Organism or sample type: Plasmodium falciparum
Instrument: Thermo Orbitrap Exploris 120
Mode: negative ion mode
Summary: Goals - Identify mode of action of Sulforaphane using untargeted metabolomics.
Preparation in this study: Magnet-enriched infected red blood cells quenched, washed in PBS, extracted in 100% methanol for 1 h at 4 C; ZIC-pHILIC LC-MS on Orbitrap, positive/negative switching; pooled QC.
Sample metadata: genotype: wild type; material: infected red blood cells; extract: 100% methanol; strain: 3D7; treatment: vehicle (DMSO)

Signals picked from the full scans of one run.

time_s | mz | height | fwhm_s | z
690 | 112.986 | 1.8e6 | 25 | -
690 | 421.211 | 1.6e6 | 33 | -
691 | 96.970 | 1.7e7 | 6 | -
691 | 267.072 | 1.9e6 | 14 | 1
691 | 88.040 | 1.3e6 | 13 | -
691 | 237.124 | 1.2e6 | 34 | -
692 | 132.030 | 4.0e7 | 11 | 1
693 | 304.061 | 2.4e6 | 11 | 1
694 | 261.038 | 9.0e6 | 11 | 1
695 | 259.022 | 4.7e6 | 10 | 1
695 | 87.009 | 8.5e5 | 39 | -
696 | 96.970 | 1.4e7 | 5 | -
696 | 193.035 | 2.0e6 | 13 | 1
697 | 197.808 | 2.7e7 | 5 | 1
697 | 195.811 | 2.1e7 | 5 | -
697 | 134.895 | 1.0e7 | 5 | -
697 | 162.839 | 5.9e6 | 5 | -
697 | 160.842 | 5.8e6 | 5 | -
697 | 232.046 | 3.4e6 | 11 | 1
697 | 136.892 | 2.9e6 | 5 | -
697 | 201.802 | 2.8e6 | 5 | -
697 | 164.836 | 1.9e6 | 5 | -
697 | 131.046 | 1.2e6 | 5 | -
697 | 193.815 | 1.0e6 | 5 | -
697 | 135.895 | 9.4e5 | 5 | -
698 | 96.970 | 1.2e7 | 6 | -
698 | 347.040 | 2.3e6 | 12 | 1
698 | 167.837 | 7.8e5 | 14 | -
699 | 261.138 | 3.2e6 | 36 | 1
699 | 483.185 | 2.1e6 | 13 | 1
700 | 132.868 | 1.3e6 | 35 | -
701 | 89.024 | 6.1e6 | 8 | -
701 | 94.981 | 2.4e6 | 34 | -
701 | 169.834 | 1.0e6 | 22 | -
702 | 131.046 | 2.4e6 | 5 | 1
702 | 147.030 | 9.0e5 | 10 | -
703 | 96.970 | 6.1e6 | 4 | -
704 | 230.086 | 2.0e6 | 15 | 1
704 | 227.202 | 1.2e6 | 293 | -
705 | 286.079 | 1.1e6 | 41 | -
706 | 229.083 | 2.0e7 | 15 | -
710 | 203.067 | 1.1e6 | 13 | -
711 | 117.019 | 3.0e6 | 16 | -
712 | 147.030 | 9.0e6 | 11 | 1
712 | 89.024 | 4.8e6 | 11 | -
712 | 129.019 | 9.9e5 | 12 | 1
713 | 140.012 | 3.6e6 | 14 | 1
714 | 303.013 | 7.9e5 | 10 | 1
715 | 514.325 | 4.7e6 | 16 | 1
717 | 94.981 | 2.6e6 | 22 | -
717 | 317.058 | 1.0e6 | 11 | 1
718 | 757.424 | 1.3e6 | 10 | 1
719 | 451.329 | 4.8e6 | 12 | 1
719 | 513.329 | 1.4e6 | 14 | -
720 | 104.035 | 2.2e6 | 5 | 1
721 | 531.255 | 8.8e6 | 11 | 1
722 | 80.917 | 1.2e6 | 13 | -
722 | 78.919 | 1.0e6 | 14 | -
722 | 219.062 | 7.9e5 | 4 | -
724 | 89.024 | 3.2e6 | 5 | -
724 | 78.959 | 2.8e6 | 4 | -
724 | 259.022 | 1.0e6 | 12 | 1
725 | 216.928 | 1.2e6 | 5 | -
725 | 375.161 | 8.0e5 | 13 | 1
725 | 96.970 | 3.0e7 | 4 | -
726 | 96.970 | 4.1e7 | 4 | -
726 | 276.988 | 1.3e6 | 10 | -
729 | 196.895 | 4.3e6 | 8 | -
729 | 390.900 | 1.7e6 | 8 | -
729 | 510.859 | 1.1e6 | 10 | -
730 | 96.970 | 5.8e7 | 4 | 1
730 | 194.947 | 3.0e7 | 9 | -
730 | 176.936 | 1.9e7 | 9 | 1
730 | 292.923 | 9.1e6 | 10 | -
730 | 412.882 | 3.7e6 | 10 | -
730 | 445.053 | 2.0e6 | 12 | 1
730 | 630.818 | 1.6e6 | 11 | 1
731 | 78.959 | 1.1e7 | 13 | -
731 | 532.841 | 1.5e6 | 13 | -
731 | 505.989 | 1.3e6 | 12 | -
731 | 728.795 | 1.0e6 | 9 | 1
732 | 96.970 | 5.9e7 | 7 | 1
732 | 314.905 | 3.7e6 | 11 | -
732 | 216.928 | 3.4e6 | 12 | -
733 | 198.918 | 1.6e6 | 12 | -
733 | 434.864 | 1.4e6 | 12 | -
734 | 652.800 | 1.3e6 | 10 | 1
734 | 750.777 | 9.2e5 | 11 | -
735 | 145.014 | 6.0e6 | 5 | -
735 | 89.024 | 3.1e6 | 46 | -
735 | 336.887 | 1.3e6 | 11 | -
735 | 554.823 | 1.1e6 | 8 | -
736 | 118.952 | 1.7e6 | 16 | -
736 | 576.805 | 1.0e6 | 6 | -
736 | 456.846 | 9.3e5 | 7 | -
736 | 674.782 | 7.9e5 | 6 | -
736 | 238.910 | 1.1e6 | 10 | -
736 | 136.962 | 9.0e5 | 16 | -
737 | 145.014 | 1.0e7 | 5 | 1
737 | 101.024 | 3.7e6 | 6 | 1
739 | 260.892 | 9.9e5 | 7 | -
740 | 514.325 | 3.4e6 | 7 | 1
740 | 487.306 | 2.2e6 | 7 | 1
740 | 158.944 | 9.6e5 | 15 | -
741 | 224.916 | 1.2e6 | 16 | -
742 | 264.908 | 7.7e5 | 16 | -
743 | 436.844 | 7.7e5 | 16 | -
745 | 370.872 | 7.9e5 | 18 | -
746 | 194.906 | 3.8e6 | 4 | -
746 | 116.929 | 2.1e6 | 4 | -
747 | 188.939 | 2.2e6 | 6 | -
748 | 100.986 | 5.0e6 | 10 | -
748 | 122.968 | 4.5e6 | 7 | -
750 | 162.960 | 2.4e6 | 7 | -
753 | 100.986 | 6.9e6 | 6 | -
753 | 184.968 | 2.8e6 | 9 | -
753 | 144.975 | 8.8e5 | 12 | -
755 | 188.939 | 4.7e6 | 7 | -
755 | 166.957 | 1.7e6 | 10 | -
757 | 184.968 | 3.6e6 | 4 | -
757 | 166.957 | 2.0e6 | 5 | -
757 | 80.012 | 1.3e6 | 13 | -
758 | 100.986 | 8.2e6 | 6 | -
760 | 188.939 | 6.3e6 | 5 | -
763 | 80.012 | 1.5e6 | 5 | -
764 | 184.968 | 4.5e6 | 7 | -
766 | 122.968 | 1.1e7 | 16 | -
767 | 611.145 | 1.2e6 | 13 | 1
767 | 632.793 | 1.4e6 | 58 | -
767 | 738.757 | 1.1e6 | 60 | -
768 | 930.690 | 2.0e6 | 55 | -
768 | 305.069 | 1.6e6 | 13 | -
769 | 612.797 | 4.9e6 | 46 | 1
769 | 80.012 | 1.7e6 | 11 | -
769 | 559.814 | 1.4e6 | 58 | -
770 | 228.932 | 2.5e7 | 37 | 1
770 | 400.868 | 1.7e7 | 36 | 1
770 | 334.896 | 1.6e7 | 36 | 1
770 | 122.968 | 1.2e7 | 8 | 1
770 | 100.986 | 1.0e7 | 15 | 1
770 | 294.904 | 9.9e6 | 36 | -
770 | 140.978 | 7.8e6 | 42 | -
770 | 162.960 | 7.4e6 | 30 | -
770 | 440.860 | 6.7e6 | 34 | 1
770 | 312.914 | 5.2e6 | 35 | 1
770 | 184.968 | 5.0e6 | 9 | 1
770 | 367.882 | 5.0e6 | 39 | 1
770 | 506.832 | 4.4e6 | 36 | 1
770 | 166.957 | 2.9e6 | 15 | 1
770 | 546.825 | 2.5e6 | 38 | -
770 | 94.981 | 2.3e6 | 27 | -
770 | 144.975 | 1.4e6 | 17 | -
770 | 579.811 | 1.1e6 | 57 | 1
771 | 824.725 | 3.4e6 | 53 | 1
772 | 268.924 | 6.6e6 | 36 | -
772 | 206.950 | 5.0e6 | 37 | -
773 | 188.939 | 8.7e6 | 29 | 1
773 | 347.886 | 5.7e6 | 35 | -
773 | 665.779 | 1.8e6 | 59 | -
773 | 877.707 | 7.9e5 | 53 | -
775 | 122.968 | 1.2e7 | 9 | -
775 | 100.986 | 9.5e6 | 6 | -
775 | 359.891 | 8.1e5 | 26 | -
775 | 293.920 | 8.0e5 | 28 | -
777 | 791.739 | 8.8e5 | 57 | -
778 | 718.761 | 2.7e6 | 57 | -
778 | 771.743 | 1.1e6 | 57 | -
780 | 685.775 | 1.5e6 | 56 | -
780 | 144.975 | 1.4e6 | 10 | -
783 | 179.056 | 1.2e6 | 6 | 1
784 | 100.986 | 8.4e6 | 5 | -
784 | 144.975 | 1.3e6 | 24 | -
788 | 194.906 | 1.8e6 | 4 | -
788 | 116.929 | 1.2e6 | 4 | -
791 | 122.968 | 7.7e6 | 16 | -
796 | 166.957 | 1.3e6 | 11 | -
799 | 100.986 | 5.5e6 | 15 | -
806 | 89.024 | 1.7e6 | 104 | -
809 | 194.906 | 1.2e6 | 4 | -
809 | 116.929 | 8.8e5 | 4 | -
809 | 91.022 | 1.3e6 | 148 | -
813 | 194.906 | 1.9e6 | 4 | -
813 | 116.929 | 1.3e6 | 4 | -
821 | 116.929 | 1.4e6 | 4 | -
832 | 133.014 | 2.6e6 | 13 | -
833 | 94.981 | 2.6e6 | 6 | -
834 | 96.960 | 1.5e6 | 6 | -
835 | 194.906 | 3.9e6 | 4 | -
835 | 569.265 | 2.1e6 | 4 | 1
835 | 116.929 | 1.8e6 | 4 | -
838 | 96.960 | 2.1e6 | 6 | -
839 | 133.014 | 4.6e6 | 13 | 1
839 | 189.040 | 2.6e6 | 7 | 1
840 | 94.981 | 2.8e6 | 11 | -
841 | 194.906 | 3.9e6 | 4 | -
841 | 116.929 | 3.0e6 | 4 | -
841 | 569.265 | 1.8e6 | 4 | 1
842 | 94.981 | 2.6e6 | 4 | -
847 | 514.325 | 6.9e6 | 34 | 1
847 | 116.929 | 1.3e6 | 4 | -
848 | 487.306 | 2.4e6 | 37 | 1
852 | 91.022 | 1.2e6 | 24 | -
853 | 513.329 | 2.3e6 | 67 | -
854 | 94.981 | 2.5e6 | 17 | -
858 | 116.960 | 2.5e6 | 6 | -
862 | 95.986 | 2.3e6 | 7 | -
866 | 451.329 | 9.6e6 | 63 | 1
866 | 677.497 | 2.3e6 | 47 | 1
866 | 160.949 | 2.0e6 | 12 | -
866 | 739.498 | 8.0e5 | 61 | -
870 | 160.949 | 2.2e6 | 14 | 1
870 | 292.828 | 1.4e6 | 31 | -
871 | 116.960 | 5.3e6 | 8 | 1
871 | 236.861 | 4.2e6 | 27 | 1
871 | 95.986 | 3.2e6 | 15 | -
871 | 94.981 | 2.2e6 | 11 | -
871 | 72.970 | 2.1e6 | 25 | -
871 | 139.976 | 1.4e6 | 23 | -
871 | 154.915 | 8.7e5 | 12 | -
871 | 198.905 | 8.6e5 | 20 | -
872 | 374.773 | 1.2e6 | 31 | -
873 | 336.817 | 7.6e5 | 31 | 1
874 | 154.915 | 8.7e5 | 4 | -
875 | 225.161 | 2.6e6 | 121 | -
878 | 91.022 | 1.2e6 | 17 | 1
879 | 116.960 | 3.8e6 | 9 | -
881 | 94.981 | 2.7e6 | 10 | -
887 | 91.022 | 9.5e5 | 6 | -
896 | 514.324 | 3.6e6 | 27 | 1
896 | 487.306 | 1.8e6 | 40 | 1
896 | 91.022 | 9.3e5 | 6 | -
898 | 94.981 | 3.4e6 | 6 | -
900 | 89.024 | 1.7e6 | 9 | -
905 | 94.981 | 3.6e6 | 9 | -
908 | 89.024 | 1.6e6 | 6 | -
908 | 91.022 | 1.0e6 | 43 | -
909 | 94.981 | 3.5e6 | 4 | -
910 | 94.981 | 3.2e6 | 4 | -
912 | 189.040 | 1.1e6 | 23 | -
913 | 94.981 | 3.2e6 | 5 | -
913 | 318.858 | 1.3e6 | 7 | -
913 | 191.020 | 9.2e5 | 8 | -
915 | 94.981 | 3.4e6 | 13 | -
921 | 116.929 | 1.7e6 | 10 | -
924 | 194.906 | 3.1e6 | 25 | -
924 | 116.929 | 1.9e6 | 14 | -
925 | 191.020 | 3.2e6 | 12 | -
926 | 238.892 | 2.3e7 | 6 | 1
926 | 116.929 | 1.5e6 | 6 | -
926 | 260.874 | 1.2e6 | 10 | -
926 | 96.960 | 1.0e6 | 8 | -
926 | 316.869 | 9.4e5 | 6 | -
926 | 478.791 | 8.8e5 | 6 | -
927 | 89.024 | 1.7e6 | 14 | -
933 | 94.981 | 2.9e6 | 12 | -
935 | 94.981 | 3.0e6 | 8 | -
940 | 94.981 | 2.9e6 | 3 | -
941 | 89.024 | 1.6e6 | 9 | -
942 | 172.958 | 7.8e5 | 8 | -
945 | 94.981 | 3.2e6 | 5 | -
945 | 91.022 | 9.4e5 | 9 | -
946 | 451.329 | 2.2e6 | 23 | 1
946 | 89.024 | 1.7e6 | 17 | -
947 | 145.098 | 2.6e6 | 10 | 1
950 | 94.981 | 3.4e6 | 5 | -
952 | 94.981 | 3.4e6 | 9 | -
957 | 172.958 | 1.0e6 | 24 | -
960 | 89.024 | 1.6e6 | 3 | -
962 | 91.022 | 1.0e6 | 38 | -
963 | 194.906 | 4.3e6 | 6 | -
963 | 116.929 | 1.7e6 | 6 | -
965 | 89.024 | 1.6e6 | 13 | -
970 | 116.929 | 1.8e6 | 4 | -
977 | 189.040 | 8.5e5 | 59 | -
983 | 172.958 | 1.1e6 | 15 | -
986 | 94.981 | 3.3e6 | 4 | -
986 | 89.024 | 1.6e6 | 13 | -
988 | 94.981 | 3.6e6 | 6 | -
992 | 371.219 | 1.5e6 | 112 | -
992 | 194.906 | 1.4e6 | 5 | -
993 | 91.022 | 8.4e5 | 7 | -
995 | 94.981 | 3.6e6 | 9 | -
996 | 166.984 | 1.0e6 | 35 | 1
1000 | 173.104 | 3.4e6 | 18 | 1
1001 | 91.022 | 1.0e6 | 47 | -
1003 | 385.234 | 2.5e6 | 115 | 1
1003 | 89.024 | 1.7e6 | 7 | -
1006 | 116.929 | 1.1e6 | 4 | -
1008 | 94.981 | 3.8e6 | 5 | -
1009 | 172.958 | 1.9e6 | 38 | -
1010 | 89.024 | 1.7e6 | 6 | -
1011 | 94.981 | 3.7e6 | 17 | -
1017 | 89.024 | 1.7e6 | 7 | -
1023 | 89.024 | 1.6e6 | 7 | -
1025 | 94.981 | 3.2e6 | 4 | -
1028 | 94.981 | 3.2e6 | 8 | -
1029 | 194.906 | 1.9e6 | 23 | -
1034 | 172.958 | 1.2e6 | 15 | -
1036 | 94.981 | 2.9e6 | 5 | -
1040 | 89.024 | 1.5e6 | 29 | -
1047 | 194.906 | 2.1e6 | 13 | -
1047 | 116.929 | 8.8e5 | 13 | -
1053 | 91.022 | 8.2e5 | 12 | -
1059 | 94.981 | 3.1e6 | 7 | -
1062 | 170.997 | 1.6e6 | 3 | 1
1063 | 293.176 | 1.0e7 | 13 | -
1063 | 172.958 | 3.5e6 | 5 | -
1063 | 467.141 | 2.2e6 | 6 | 1
1063 | 208.935 | 1.3e6 | 4 | -
1063 | 232.925 | 9.8e5 | 4 | -
1066 | 294.179 | 1.9e6 | 12 | -
1067 | 89.024 | 1.4e6 | 74 | -
1068 | 185.075 | 7.9e5 | 5 | -
1069 | 371.157 | 8.4e5 | 11 | 1
1070 | 385.172 | 9.1e5 | 14 | -
1071 | 192.083 | 1.4e6 | 8 | 2
1072 | 144.965 | 9.8e5 | 5 | -
1074 | 91.022 | 9.9e5 | 63 | -
1074 | 549.306 | 8.8e5 | 12 | 1
1075 | 94.981 | 9.2e6 | 10 | -
1078 | 144.965 | 1.0e7 | 7 | -
1079 | 514.324 | 9.9e6 | 12 | 1
1079 | 114.936 | 1.6e6 | 7 | -
1086 | 116.934 | 2.7e6 | 6 | -
1086 | 235.121 | 1.2e6 | 24 | -
1086 | 182.009 | 8.4e5 | 12 | -
1087 | 199.170 | 3.4e6 | 13 | -
1087 | 123.902 | 1.8e6 | 26 | -
1087 | 771.568 | 1.2e6 | 26 | -
1089 | 255.233 | 3.3e7 | 20 | 1
1089 | 517.368 | 2.1e6 | 16 | -
1089 | 205.160 | 1.3e6 | 34 | 1
1091 | 116.934 | 3.9e6 | 5 | -
1091 | 399.250 | 2.6e6 | 23 | 1
1091 | 265.148 | 1.7e6 | 18 | 1
1091 | 392.289 | 1.3e6 | 15 | -
1091 | 504.356 | 9.7e5 | 16 | -
1092 | 227.202 | 5.2e7 | 16 | 1
1092 | 513.329 | 2.3e7 | 24 | -
1092 | 305.216 | 1.8e7 | 18 | 1
1092 | 81.059 | 2.6e6 | 15 | -
1092 | 759.560 | 1.2e6 | 23 | -
1093 | 677.497 | 3.8e7 | 21 | 1
1093 | 743.536 | 3.2e7 | 21 | 1
1093 | 739.498 | 2.4e7 | 22 | 1
1093 | 453.336 | 1.9e6 | 23 | -
1093 | 75.278 | 1.8e6 | 19 | -
1093 | 82.616 | 1.5e6 | 21 | -
1093 | 389.270 | 1.3e6 | 13 | -
1093 | 717.485 | 1.3e6 | 26 | -
1093 | 82.167 | 1.2e6 | 22 | -
1093 | 983.720 | 1.1e6 | 19 | 1
1093 | 531.384 | 9.5e5 | 16 | -
1093 | 732.521 | 8.5e5 | 14 | 1
1093 | 515.336 | 7.9e5 | 14 | -
1094 | 277.184 | 7.6e7 | 14 | 1
1094 | 729.521 | 5.3e7 | 16 | 1
1094 | 291.200 | 4.8e7 | 16 | 1
1094 | 391.285 | 5.7e6 | 13 | -
1094 | 955.689 | 4.1e6 | 15 | 1
1094 | 503.353 | 3.3e6 | 15 | -
1094 | 969.705 | 2.6e6 | 16 | 1
1094 | 319.231 | 1.8e6 | 18 | 1
1094 | 81.170 | 9.6e5 | 17 | -
1095 | 114.936 | 1.2e7 | 12 | 1
1096 | 679.504 | 3.1e6 | 21 | -
1097 | 114.936 | 1.3e7 | 9 | 1
1097 | 757.552 | 1.1e7 | 25 | 1
1097 | 514.334 | 5.2e6 | 16 | -
1098 | 451.329 | 6.1e7 | 24 | 1
1098 | 225.161 | 2.7e7 | 27 | 1
1098 | 205.867 | 5.5e6 | 20 | 1
1098 | 194.869 | 1.6e6 | 12 | -
1100 | 487.306 | 3.6e6 | 6 | 1
1100 | 130.931 | 2.6e6 | 22 | 1
1101 | 203.869 | 5.8e6 | 19 | -
1101 | 292.802 | 1.6e6 | 16 | -
1102 | 214.833 | 2.3e6 | 29 | -
1102 | 212.835 | 2.2e6 | 30 | -
1102 | 196.867 | 2.1e6 | 17 | -
1102 | 294.800 | 1.9e6 | 16 | -
1102 | 283.801 | 1.1e6 | 18 | -
1102 | 296.798 | 8.5e5 | 16 | -
1105 | 114.936 | 9.5e6 | 5 | -
1105 | 820.571 | 1.7e6 | 53 | 1
1106 | 285.799 | 1.4e6 | 16 | -
1106 | 294.765 | 1.2e6 | 14 | -
1106 | 303.765 | 9.3e5 | 18 | -
1106 | 205.832 | 8.9e5 | 17 | -
1106 | 216.830 | 7.7e5 | 31 | -
1107 | 194.869 | 2.1e6 | 9 | -
1108 | 203.834 | 8.6e5 | 17 | -
1112 | 848.603 | 1.2e6 | 75 | -
1112 | 873.671 | 8.3e5 | 93 | 1
1113 | 123.902 | 8.6e5 | 8 | -
1114 | 182.989 | 9.3e5 | 26 | -
1117 | 194.869 | 1.2e6 | 11 | -
1121 | 182.989 | 1.1e6 | 8 | -
1133 | 182.989 | 1.1e6 | 16 | -
1135 | 91.022 | 8.6e5 | 8 | -
1142 | 551.285 | 2.4e6 | 13 | 1
1142 | 182.989 | 1.0e6 | 4 | -
1144 | 98.949 | 1.7e6 | 12 | -
1145 | 182.989 | 1.0e6 | 5 | -
1151 | 182.989 | 1.1e6 | 28 | -
1152 | 91.022 | 8.8e5 | 4 | -
1157 | 91.022 | 1.1e6 | 4 | -
1157 | 114.936 | 9.4e5 | 6 | -
1163 | 114.936 | 8.0e5 | 7 | -
1164 | 91.022 | 9.3e5 | 10 | -
1181 | 91.022 | 1.3e6 | 5 | -
1184 | 91.022 | 1.0e6 | 7 | 1
1221 | 91.022 | 1.1e6 | 32 | -
1249 | 89.024 | 1.0e6 | 116 | -
